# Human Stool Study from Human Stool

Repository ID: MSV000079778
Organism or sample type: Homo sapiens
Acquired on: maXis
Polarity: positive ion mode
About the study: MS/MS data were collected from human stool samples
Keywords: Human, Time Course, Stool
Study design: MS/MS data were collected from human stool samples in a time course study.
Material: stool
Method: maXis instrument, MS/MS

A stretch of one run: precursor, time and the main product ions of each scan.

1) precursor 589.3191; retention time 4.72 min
133.0852 [9]
177.1133 [8]
185.1611 [8]
200.1423 [7]
243.1240 [8]
305.1586 [9]
356.2094 [7]
438.2495 [9]
565.3009 [9]
586.3035 [10]
586.8024 [13]
587.3134 [9]
587.8082 [10]
589.3112 [100]

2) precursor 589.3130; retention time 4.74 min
155.0658 [12]
156.0890 [10]
182.0833 [9]
199.0986 [11]
261.1281 [20]
305.1555 [21]
331.1913 [8]
349.1801 [11]
363.1580 [11]
393.2101 [9]
586.3046 [19]
586.8101 [26]
587.3121 [21]
589.3100 [100]

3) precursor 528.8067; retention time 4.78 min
120.0808 [100]
133.0887 [62]
143.1168 [65]
155.0741 [65]
164.0817 [71]
177.0508 [57]
185.1284 [71]
215.1370 [59]
329.0793 [61]
405.2072 [91]
437.2417 [69]
493.2578 [73]
498.2632 [68]
510.2863 [84]

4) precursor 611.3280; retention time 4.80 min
133.0851 [8]
177.1072 [8]
261.1345 [8]
343.1663 [10]
344.1728 [12]
345.1729 [17]
393.2088 [10]
470.2651 [9]
481.2579 [10]
486.2622 [8]
608.3138 [11]
608.8193 [18]
609.3233 [16]
611.3257 [100]

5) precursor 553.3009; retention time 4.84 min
130.0871 [8]
136.0755 [12]
199.1801 [8]
215.1379 [8]
227.1734 [8]
229.1529 [16]
233.0688 [8]
283.1317 [9]
393.2009 [7]
395.1921 [7]
476.2635 [8]
550.2892 [10]
550.7984 [11]
553.3016 [100]

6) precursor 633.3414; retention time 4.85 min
133.0863 [7]
155.0764 [7]
177.1134 [6]
217.1057 [7]
243.1227 [7]
287.1435 [6]
349.1835 [7]
393.2060 [10]
481.2633 [8]
630.3286 [16]
630.8278 [14]
631.3344 [9]
631.8352 [9]
633.3400 [100]

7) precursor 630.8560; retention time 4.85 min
133.0862 [100]
144.0781 [29]
155.0698 [38]
185.1305 [29]
201.1228 [41]
261.1293 [39]
305.1554 [57]
334.1630 [29]
349.1841 [44]
393.2138 [50]
437.2276 [40]
481.2618 [40]
525.2813 [36]
609.3232 [31]

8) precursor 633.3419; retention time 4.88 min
101.0641 [6]
111.0428 [7]
133.0857 [19]
136.0715 [10]
155.0717 [9]
173.0764 [7]
349.1865 [11]
379.1683 [7]
393.2053 [9]
482.2682 [8]
630.3292 [13]
630.8292 [9]
631.3258 [14]
633.3383 [100]

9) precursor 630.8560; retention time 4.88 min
111.0472 [60]
133.0847 [65]
177.1118 [100]
200.1333 [60]
263.1341 [70]
305.1559 [74]
375.1993 [63]
390.1856 [65]
393.2116 [68]
437.2386 [83]
485.2533 [60]
525.2893 [61]
565.2735 [59]
629.2261 [60]

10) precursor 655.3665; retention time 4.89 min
133.0853 [69]
159.0925 [54]
166.0869 [36]
177.1122 [35]
197.1241 [43]
273.1612 [37]
321.1212 [35]
349.1864 [37]
393.2097 [41]
394.2091 [36]
481.2639 [47]
652.3431 [75]
652.8409 [100]
653.3254 [64]

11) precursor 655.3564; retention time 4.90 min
110.0698 [6]
133.0869 [13]
159.0923 [7]
195.1179 [8]
199.0972 [6]
274.1161 [5]
305.1559 [5]
349.1796 [6]
437.2365 [8]
652.3413 [12]
652.8432 [12]
653.3377 [12]
653.8463 [9]
655.3528 [100]

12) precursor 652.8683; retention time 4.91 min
127.0938 [48]
133.0862 [100]
155.0708 [57]
197.1340 [52]
217.1078 [70]
221.1362 [50]
244.1226 [48]
261.1330 [69]
305.1540 [64]
349.1816 [94]
393.2081 [86]
394.2076 [48]
437.2414 [95]
481.2637 [68]

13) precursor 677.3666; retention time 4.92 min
111.0467 [24]
129.1005 [21]
133.0845 [36]
177.1140 [22]
207.1123 [34]
215.1000 [29]
235.1072 [60]
350.1312 [87]
351.1352 [22]
449.2047 [39]
525.2875 [23]
674.3642 [27]
674.8629 [37]
677.3641 [100]

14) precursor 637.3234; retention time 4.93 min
120.0811 [5]
229.1575 [5]
343.1650 [40]
344.1718 [100]
345.1754 [28]
468.2465 [7]
469.2569 [24]
470.2633 [8]
512.2357 [15]
513.2396 [4]
514.2400 [4]
637.3219 [39]

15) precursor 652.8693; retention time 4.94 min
133.0875 [70]
177.1128 [70]
207.0552 [52]
221.1338 [53]
243.1192 [100]
305.1554 [60]
327.1471 [48]
349.1846 [77]
393.2103 [53]
394.2045 [52]
437.2316 [81]
481.2590 [63]
525.2902 [57]
651.2897 [79]

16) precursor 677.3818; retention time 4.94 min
102.0590 [26]
133.0879 [100]
163.0744 [39]
177.1082 [36]
195.1292 [33]
244.0958 [29]
327.1360 [26]
350.1338 [38]
375.2058 [31]
393.2108 [43]
507.2838 [26]
674.3462 [43]
674.8546 [53]
675.3597 [78]

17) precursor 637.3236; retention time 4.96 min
343.1635 [41]
344.1725 [100]
345.1748 [21]
346.1800 [5]
468.2418 [6]
469.2571 [18]
470.2595 [9]
512.2415 [16]
513.2397 [7]
637.3215 [38]

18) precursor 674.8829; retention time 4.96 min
133.0857 [100]
166.0897 [31]
177.1118 [92]
239.1502 [32]
243.1262 [35]
261.1297 [48]
287.1413 [34]
305.1544 [45]
331.1590 [35]
332.2205 [32]
349.1830 [35]
393.2020 [42]
437.2350 [62]
481.2603 [51]

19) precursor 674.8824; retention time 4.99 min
112.0556 [42]
130.0652 [41]
133.0866 [65]
137.0610 [62]
177.1095 [90]
217.1044 [50]
221.1393 [41]
261.1313 [59]
305.1527 [100]
331.1727 [44]
393.2073 [90]
437.2357 [47]
463.2580 [41]
525.2857 [84]

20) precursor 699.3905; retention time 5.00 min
133.0857 [56]
155.0697 [29]
177.1117 [36]
229.1528 [23]
261.1291 [26]
263.1378 [23]
329.1381 [24]
349.1837 [28]
393.2130 [33]
437.2346 [24]
696.3755 [100]
696.8676 [47]
697.3691 [40]
697.8745 [28]

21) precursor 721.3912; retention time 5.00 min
121.0825 [10]
133.0871 [23]
215.1402 [18]
263.1402 [10]
305.1617 [17]
349.1818 [14]
393.2114 [11]
437.2391 [14]
469.2533 [10]
481.2723 [11]
718.3801 [18]
718.8837 [17]
719.3856 [17]
721.3937 [100]

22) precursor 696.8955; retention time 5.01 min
122.0731 [45]
133.0877 [100]
177.1121 [51]
188.0949 [41]
195.1245 [42]
199.0941 [47]
243.1221 [43]
305.1537 [43]
331.1709 [48]
349.1813 [83]
393.2069 [70]
437.2349 [88]
481.2638 [46]
525.2957 [60]

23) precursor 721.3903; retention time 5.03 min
133.0863 [65]
199.0959 [20]
251.1031 [15]
263.1018 [15]
263.1395 [16]
283.1788 [17]
305.1544 [14]
333.1809 [12]
371.2337 [14]
393.2083 [21]
569.3037 [19]
718.3764 [29]
718.8760 [20]
721.3901 [100]

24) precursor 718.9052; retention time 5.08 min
111.0454 [34]
133.0874 [99]
137.0597 [42]
177.1113 [100]
229.1537 [44]
261.1304 [44]
303.1633 [41]
305.1576 [82]
349.1857 [51]
393.2100 [57]
437.2334 [67]
481.2607 [63]
482.2592 [36]
525.2873 [41]

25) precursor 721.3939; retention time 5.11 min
133.0861 [27]
142.0366 [7]
177.1132 [25]
199.0973 [13]
305.1559 [7]
343.1612 [9]
350.1772 [9]
365.1470 [11]
393.2048 [9]
525.2848 [8]
718.3814 [25]
718.8855 [17]
719.3845 [12]
721.3901 [100]

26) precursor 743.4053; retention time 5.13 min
133.0858 [15]
177.1139 [7]
229.1516 [5]
261.1497 [5]
349.1859 [8]
375.2056 [5]
393.2061 [12]
437.2293 [7]
481.2592 [12]
569.3077 [6]
740.3969 [19]
740.8907 [10]
741.3929 [8]
743.4018 [100]

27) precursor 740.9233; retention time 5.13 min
99.0498 [44]
133.0863 [92]
155.0690 [56]
173.0757 [44]
175.1032 [44]
177.1113 [51]
270.1802 [44]
305.1548 [92]
349.1810 [44]
393.2108 [54]
437.2347 [48]
481.2577 [100]
525.2896 [53]
569.3148 [63]

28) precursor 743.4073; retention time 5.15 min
133.0853 [29]
177.1111 [19]
199.0955 [9]
270.1779 [9]
287.1440 [12]
349.1768 [11]
393.2022 [10]
455.2442 [10]
481.2603 [10]
482.2614 [9]
525.2868 [10]
740.3926 [29]
740.8979 [14]
743.4018 [100]

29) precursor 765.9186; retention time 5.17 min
120.0829 [6]
133.0854 [22]
155.0718 [12]
159.0650 [7]
177.1123 [9]
244.1217 [11]
305.1695 [6]
350.1869 [7]
393.2065 [11]
481.2603 [8]
762.4121 [7]
762.9083 [12]
763.4138 [8]
765.9193 [100]

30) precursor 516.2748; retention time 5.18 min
120.0829 [66]
122.0715 [64]
152.0725 [61]
178.0952 [61]
196.1036 [96]
215.0983 [61]
277.0950 [66]
293.1411 [62]
298.1512 [62]
305.1523 [61]
377.1469 [88]
393.2081 [79]
437.2302 [100]
481.2610 [88]
